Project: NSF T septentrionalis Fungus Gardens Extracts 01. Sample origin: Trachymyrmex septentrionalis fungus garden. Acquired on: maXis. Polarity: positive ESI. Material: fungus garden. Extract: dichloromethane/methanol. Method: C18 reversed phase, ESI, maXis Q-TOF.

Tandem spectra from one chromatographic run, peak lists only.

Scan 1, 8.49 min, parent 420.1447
364.0817 100
253.1598 58
260.0183 50
316.0819 45
420.1442 35
365.0856 21
366.0822 12
317.0880 11
167.9922 8
254.1606 8
197.0947 6
262.0146 6
342.0982 6
239.1452 5
166.9920 4
261.0240 4
169.0994 4
225.1648 4
183.1128 3
255.1643 3
183.0874 3

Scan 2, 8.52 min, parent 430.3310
266.2521 100
191.1419 73
283.2653 66
184.0747 52
177.0895 46
381.3106 46
174.1497 44
352.2466 42
203.1275 40
226.0321 40
205.2022 38
260.0616 38
310.1004 35
201.1547 34
295.2213 34
247.1984 33
410.3312 33
351.2141 32
225.0908 32
192.1411 31
176.1376 31
199.1232 31
267.1472 30
374.2169 28
332.2577 28
348.3586 27
317.1330 27
229.1942 26
253.1283 26
265.2512 25
279.1678 25
322.0556 25
219.2123 23
275.0917 23
428.4180 23
302.2150 22

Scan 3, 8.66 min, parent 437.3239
437.3217 100
191.1412 42
173.1271 21
397.2621 13
281.0812 13
209.1516 12
192.1483 10
231.1721 9
231.9839 9
381.2421 9
435.3627 9
271.1896 9
422.3707 8
284.1417 8
421.1800 8
235.0500 8
327.1988 8
434.3802 7
254.1880 7
181.1600 7
242.0509 7
391.3113 7
422.1601 7
435.4236 7
319.2628 6
358.3396 6
381.0264 6
195.1005 6
167.9915 6
256.1796 6
277.2561 6
297.9850 6
309.1500 6
352.1060 6
307.1606 5
372.1248 5

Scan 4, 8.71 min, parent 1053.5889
457.2807 100
479.2189 64
229.1434 60
211.1320 58
439.2674 49
357.1931 31
707.3597 28
329.2307 28
353.1455 21
361.1238 20
339.1779 20
935.5241 17
597.3131 17
369.1823 17
347.2415 17
351.1728 17
335.1359 16
311.2282 15
480.2242 14
685.4162 14
212.1345 12
440.2731 12
1009.6055 11
708.3510 11
453.2381 10
567.3185 10
230.1401 10
461.2040 9
193.1231 9
436.2328 9
667.3920 8
663.3597 7
681.3812 7
336.1427 7
936.5259 7
269.0893 7

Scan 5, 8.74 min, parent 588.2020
403.2074 100
570.1963 45
466.1318 40
404.2092 30
571.1951 23
325.1575 21
467.1281 14
221.0999 13
268.0295 13
251.0502 12
362.0630 12
277.0583 12
355.1135 11
252.0476 10
167.9958 10
312.2940 9
299.1423 9
311.2944 9
422.1740 9
173.1283 8
381.1163 8
197.0950 7
573.1876 7
298.1528 7
421.1617 7
507.1959 7
585.4036 7
343.1680 7
369.3471 7
492.1772 7
362.1563 7
201.0837 6
239.1052 6
194.1487 6
507.2714 6
313.1261 6

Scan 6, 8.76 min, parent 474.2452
418.1832 100
474.2445 97
191.1432 67
419.1863 25
268.0803 10
192.1458 9
420.1824 7
173.1337 6
309.2223 5
284.1163 4
324.1494 4
225.1252 4
269.0814 3

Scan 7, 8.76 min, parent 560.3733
173.1323 100
185.1316 29
278.1739 24
174.1378 20
479.1205 16
255.2083 16
311.2935 12
558.4615 8
375.0616 8
395.2204 7
186.1320 7
186.1167 6
362.3416 6
557.4076 6
558.4188 6
199.1561 5
481.1361 5
176.1471 5
179.0698 5
537.8647 5
538.3500 5
259.1667 4
196.0958 4
267.0175 4
193.0845 4
479.1777 4
209.0856 4
277.1011 4
213.1602 4
182.0908 4
313.1517 4
245.1706 4
242.0947 4
207.0593 4
230.9138 4
461.2948 4

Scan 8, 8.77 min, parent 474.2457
418.1835 100
474.2451 83
191.1422 79
419.1864 24
173.1343 9
192.1466 9
420.1869 8
225.1287 7
268.0793 6
324.1384 5
281.1838 3

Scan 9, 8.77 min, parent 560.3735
311.2922 100
173.1304 34
185.1314 31
557.3962 24
312.2980 22
558.4023 17
239.1540 14
479.1241 12
560.3806 11
278.1742 10
174.1310 9
558.4516 9
229.9179 8
368.2266 8
393.4060 8
304.1617 8
255.2170 7
394.3346 7
423.9068 7
394.1602 7
247.2186 7
239.2025 7
279.1799 7
375.0566 6
186.1373 6
232.1039 6
313.1132 6
448.2772 6
351.1746 6
541.3859 6
558.5297 6
351.2419 6
358.1404 6
362.3356 6
477.1739 6
557.3220 6

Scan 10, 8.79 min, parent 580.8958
311.2927 100
312.2967 19
368.3494 15
327.0968 6
377.2188 5
421.2387 4
525.2994 4
565.3046 3

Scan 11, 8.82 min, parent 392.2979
195.1203 100
293.1916 23
275.1810 21
197.1182 12
265.1975 12
196.1195 11
191.0875 9
392.2997 7
211.1126 7
168.1398 5
294.1913 5
291.9765 5
195.0928 4
221.1414 4
257.0811 4
190.0779 4
235.1142 4
312.1369 4
207.1211 4
209.1355 4
267.2117 4
209.0962 4
179.1785 3
293.2812 3
389.3888 3

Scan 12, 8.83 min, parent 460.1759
237.1279 100
356.1124 42
209.1326 27
293.1906 27
238.1305 15
222.1042 12
300.0498 9
404.1149 8
460.1748 6
215.1440 6
357.1151 6
331.3112 5
294.1880 5
279.1748 5
358.1166 4
235.1093 4
207.0805 4
210.1349 4

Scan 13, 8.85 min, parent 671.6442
362.3411 100
310.3110 86
311.3141 36
363.3449 25
385.3052 21
403.3146 16
386.3029 10
349.2827 10
669.5740 9
575.4993 9
312.3301 8
350.2716 7
367.3013 7
404.3185 6
447.3021 6
266.2435 6
364.3452 5
346.3138 5
219.2089 5
447.3286 5
387.2272 5
313.3293 5
252.2249 5
210.2352 4
262.2564 4
339.2969 4
280.2595 4
224.1968 4
353.2737 4
570.4276 4
281.2640 4
567.2061 4
498.3327 4
500.3265 3
363.9405 3
652.5836 3

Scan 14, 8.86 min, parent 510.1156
343.1291 100
176.1434 84
391.2076 42
177.1513 32
310.1496 30
362.3439 27
261.0507 24
311.2939 22
344.1363 21
287.1502 16
167.9920 15
363.3488 13
314.1606 13
235.1115 11
507.3149 11
237.1319 11
263.2395 10
508.5132 9
187.0577 9
227.0685 9
346.1292 9
210.1055 8
312.2975 8
226.1366 8
177.0631 8
224.1971 7
179.1366 7
285.0631 7
287.2148 7
439.1492 7
318.0958 7
179.0775 7
201.0636 7
191.1457 7
312.1506 7
404.1130 7

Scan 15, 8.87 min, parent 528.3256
209.1326 100
446.2130 49
251.1424 48
329.1932 34
447.2187 30
177.1598 24
261.2172 20
355.1995 19
211.0648 18
329.2227 18
463.5138 17
193.0494 17
210.1339 17
306.1343 16
470.2997 16
223.1081 15
328.1779 15
252.1438 14
361.3279 14
364.0726 14
377.1845 14
361.2468 14
403.2203 14
525.3094 13
233.2252 13
311.2935 13
230.0677 12
278.1663 12
393.3611 12
237.2121 12
525.3839 12
218.1855 11
225.1272 11
250.0878 11
403.2597 11
325.2015 11

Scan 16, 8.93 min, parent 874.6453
311.2946 100
312.3009 21
870.4482 8
313.3033 8
871.4308 8
872.4227 5
871.6122 4
450.0763 4
414.3667 4
356.3126 4
449.0797 4
201.0531 4
448.0725 4
362.3321 3
453.8209 3
401.0603 3
502.3274 3
267.2393 3
323.9999 3
534.2031 3

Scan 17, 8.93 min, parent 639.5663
369.3078 100
581.2421 43
352.3033 37
211.0960 37
305.1592 34
385.3035 29
351.2979 27
365.3203 27
383.3289 27
333.2857 26
387.3324 26
251.2302 25
334.2932 25
270.1538 22
323.3135 22
348.3128 22
338.2972 21
252.2502 20
349.2830 19
288.2596 18
280.1491 18
366.2996 17
384.3333 17
637.3637 17
337.0165 16
624.5155 15
637.4628 15
213.1066 14
559.5182 14
363.3483 14
257.2166 14
192.1412 14
219.2077 14
369.3446 14
268.2658 13
527.2554 13

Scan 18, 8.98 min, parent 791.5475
791.5471 100
362.3417 10
312.2966 7
184.0746 4
363.3439 3
311.2956 3
664.4062 2
789.4737 1
313.2992 1
266.1884 1
396.3255 1
733.6318 1
429.3558 1
528.2350 1
393.2469 1
232.1162 1
428.1968 1
789.5425 1
789.2665 1
181.1272 1
404.2308 1
188.0555 1
510.2299 1
319.1244 1
787.6182 1
623.3792 1
504.0896 1
238.1590 1
428.2246 1
190.0727 1
272.1473 1
365.0064 1
280.2635 1
368.3584 1
413.2553 1
463.1580 1

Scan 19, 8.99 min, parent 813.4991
813.5016 100
641.3531 88
229.1430 41
413.2177 37
211.1330 36
457.2749 28
659.3607 27
339.1776 19
439.3012 16
660.3696 15
642.3564 14
811.4189 14
312.2968 12
418.3153 12
567.3192 11
440.2691 11
414.2151 11
185.0762 11
340.1779 11
585.3377 10
230.1452 10
661.3707 10
810.3652 10
285.1701 10
585.3760 9
581.2941 9
394.1606 9
664.3700 9
255.1290 7
269.2288 7
347.2350 7
297.1739 7
345.1735 7
184.0703 7
275.1300 7
376.2835 7

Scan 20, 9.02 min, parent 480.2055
295.2080 100
296.2107 27
313.2189 25
398.2121 21
225.1308 18
207.1231 7
261.2240 6
297.2098 6
314.2203 5
226.1341 4
239.1433 4
399.2185 4
183.1197 4
316.0049 3

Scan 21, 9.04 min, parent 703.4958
703.4950 100
563.5045 13
700.4730 7
564.5088 7
411.3235 6
184.0750 6
699.4600 4
699.9828 4
429.3332 3
394.2970 3
354.1896 3
701.4711 3
312.2937 3
311.2951 3
283.2588 2
375.2993 2
700.9781 2
561.4858 2
581.3540 2
281.1634 2
302.1299 2
603.5296 2
193.1274 2
479.3005 2
424.2163 2
385.1630 2
409.3759 2
541.3331 2
229.1442 2
282.2839 2
193.0695 2
357.0908 2
313.3002 2
191.1437 2
234.2384 2
326.2714 2

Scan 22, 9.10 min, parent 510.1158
343.1298 100
176.1462 49
310.1484 39
206.1042 24
344.1297 20
167.9917 17
228.0739 12
311.1538 12
207.1018 10
229.9202 8
277.0620 8
229.0821 7
261.0508 7
227.0644 7
223.1243 7
251.0529 7
362.3372 7
322.1247 6
313.3012 6
344.6841 5
209.1201 5
196.0733 5
259.0263 5
215.1110 5
311.2483 5
495.3995 5
275.1891 5
451.1735 5
255.9752 5
394.0457 5
244.0340 5
475.2778 4
247.1754 4
177.1482 4
251.1003 4
191.1399 4

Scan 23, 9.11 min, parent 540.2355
436.1711 100
327.1713 68
311.1772 48
540.2348 44
437.1730 32
332.1081 30
462.1896 29
438.1703 21
358.1195 17
405.2162 16
538.3840 14
233.1350 13
538.2673 11
328.1771 10
192.1341 10
250.1300 9
249.1241 9
312.1952 9
236.1304 8
382.3495 8
463.2099 8
264.1208 8
282.1412 8
296.1662 8
271.1403 7
330.1888 7
387.2271 7
251.1507 7
240.0702 7
308.1032 7
168.0089 7
254.1467 7
206.0084 6
231.2060 6
330.0974 6
479.3414 6

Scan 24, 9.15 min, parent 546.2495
231.1743 100
546.2480 25
490.1856 14
232.1763 12
491.1864 9
175.1105 5
533.3435 4
396.1446 3

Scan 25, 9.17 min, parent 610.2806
295.2051 100
610.2802 24
296.2086 21
356.1104 9
239.1432 7
554.2180 6
316.0829 5
281.1551 4
191.1436 3
555.2239 3

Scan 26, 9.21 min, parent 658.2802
295.2054 100
658.2783 50
404.1145 24
296.2097 19
413.2453 12
491.2902 9
237.1288 7
281.1541 6
387.2307 6
452.1932 6
492.3056 5
554.2137 5
279.1743 5
225.1272 4
364.0822 4
405.1182 4
477.2750 4
599.4396 3
239.1420 3
456.3267 3
483.3561 3
300.0569 3
517.3380 3
580.2286 3

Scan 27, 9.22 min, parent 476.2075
476.2064 100
420.1447 100
364.0808 64
239.1428 59
421.1493 36
316.0823 35
260.0202 31
309.2199 25
295.2081 18
364.3580 17
253.1562 16
372.1387 15
197.0982 13
317.0878 13
198.0982 12
199.9720 10
265.2525 9
365.0855 8
183.0778 8
337.1791 8
422.1518 7
286.0340 7
417.3719 7
313.2199 6
345.1977 6
191.1568 6
203.0925 6
225.1307 6
189.0204 6
283.1983 6
267.2130 6
418.3708 6
251.1457 6
261.0229 6
193.1002 6
240.1460 6

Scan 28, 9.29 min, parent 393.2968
393.2967 100
281.1705 45
343.3321 8
207.0829 7
338.2462 7
255.1370 7
261.2560 6
238.2307 6
391.3102 6
167.9857 5
227.1506 5
350.3193 4
300.1930 4
338.3490 4
310.2224 4
375.3479 3
282.1753 2

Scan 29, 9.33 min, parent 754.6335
364.3569 100
365.3600 25
393.2971 12
184.0727 5

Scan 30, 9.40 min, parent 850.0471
807.9999 100
352.3564 18
809.0042 15
810.0155 4

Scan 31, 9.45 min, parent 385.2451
273.1205 100
385.2446 42
275.1170 20
274.1208 16
273.1835 4

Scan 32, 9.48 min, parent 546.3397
191.1421 100
206.0993 99
371.2046 30
546.3412 22
207.1037 19
372.2059 12
192.1472 10
314.1556 9
208.0995 8
208.9985 7
251.0439 6
207.0060 5
315.1410 4
258.0950 4
259.0791 3
175.1078 3

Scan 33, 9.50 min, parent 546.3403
206.0998 100
191.1458 73
371.2061 28
192.1451 17
251.0471 13
546.3463 11
314.1614 11
208.1010 10
207.0063 10
372.2048 9
380.2851 9
207.1044 9
307.1054 8
477.2893 8
208.9924 8
362.3363 7
225.0869 6
193.1570 6
476.2516 6
175.1113 6
453.3991 6
543.3244 6
199.1393 6
315.1457 6
258.0948 5
290.1754 5
377.1830 5
253.1911 5
316.1616 5
461.1720 5
217.1582 5
213.1653 5
218.0597 5
265.0831 5
350.0844 5
247.1512 5

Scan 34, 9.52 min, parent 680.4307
680.4343 100
408.2148 16
191.1437 15
678.4988 13
409.2192 12
677.5031 12
598.3583 11
402.2033 10
490.2891 9
599.3502 8
678.4357 7
335.2000 7
239.0883 6
383.3218 6
477.3166 5
349.2773 5
491.3044 5
540.3604 4
597.9509 4
541.3530 4
563.4983 4
370.3053 4
379.3051 4
474.2657 4
593.3580 4
239.1645 4
385.3028 4
624.3595 4
662.5986 4
181.0677 3
231.1690 3
536.4706 3
234.0993 3
247.1532 3
494.2832 3
201.1317 3

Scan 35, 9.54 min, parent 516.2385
237.1253 100
293.1933 69
349.2541 46
412.1775 32
356.1110 31
279.1735 26
251.0514 25
405.1048 23
209.1321 16
458.1690 16
223.1118 15
350.2556 15
516.2343 14
404.1159 14
291.1699 11
239.1302 11
377.2071 11
189.1219 11
309.2902 10
310.2921 10
413.1739 10
289.2046 10
169.9919 10
357.1139 10
278.1623 9
204.0164 9
279.2412 9
291.2384 9
232.0902 8
474.3479 8
358.9871 8
265.1948 8
452.4230 7
295.1886 7
187.1064 7
259.2061 7

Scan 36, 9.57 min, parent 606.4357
322.1640 100
276.1599 38
304.1550 28
323.1672 26
434.2881 21
606.4343 11
546.4157 10
430.3226 8
589.4110 7
435.3016 7
388.2839 7
277.1653 6
416.2697 6
305.1613 6
192.0666 4
258.1444 4
217.1268 4
431.3242 4
223.1522 4
235.1376 3
604.6142 3
215.0835 3
219.1376 3
181.0989 3
464.3040 3

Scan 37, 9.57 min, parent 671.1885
504.2013 100
505.2031 34
506.1991 13
191.1422 5
330.0983 5
314.0639 5
399.2681 4
295.2062 4
356.1168 4
298.2706 3

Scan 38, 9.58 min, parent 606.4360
322.1671 100
276.1600 52
304.1534 24
258.1487 17
262.1432 13
434.2935 12
435.2928 9
546.4168 9
189.1265 8
324.1713 8
323.1703 8
245.1090 8
193.1183 7
433.2689 7
388.2767 6
305.1574 6
235.1343 6
378.1726 6
522.1978 6
192.0594 6
604.5857 5
589.3878 5
300.0663 5
295.2051 5
201.1654 5
205.1556 5
207.1353 5
432.3765 5
231.1555 5
240.1130 5
494.2191 5
606.4404 5
261.0688 5
263.1248 5
383.2376 5
282.1578 5

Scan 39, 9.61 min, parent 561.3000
295.2099 100
251.0467 98
394.3162 60
377.1882 57
247.2063 50
395.3164 20
503.3344 19
310.3077 16
296.2118 14
177.1641 13
378.1917 12
278.1731 11
282.2793 11
360.3270 9
248.2062 8
297.2052 7
356.1100 6
312.2393 6
189.1642 6
277.1987 6
259.2447 5
252.0500 5
249.2119 5
546.4633 5
295.2621 5
337.2115 5
264.2316 5
559.3897 5
267.2101 4
207.1191 4
504.3306 4
387.2167 4
239.1444 3
312.9940 3
217.1900 3
182.1635 3

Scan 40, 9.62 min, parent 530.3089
362.3423 100
530.3054 43
474.2474 33
363.3444 25
247.2037 20
475.2454 11
476.2065 8
364.3415 7
263.2386 7
476.2542 7
528.3588 7
280.2727 6
233.2333 6
264.2307 5
528.3933 5
324.1427 5
343.2025 5
185.1270 5
325.1345 5
199.1071 5
247.0086 5
472.2843 5
178.0510 5
436.2865 4
528.5560 4
237.1306 4
416.2490 4
179.0889 4
177.0901 4
237.0261 4
294.2701 4
527.3389 4
265.2379 4
319.1887 4
377.1724 4
388.2094 4
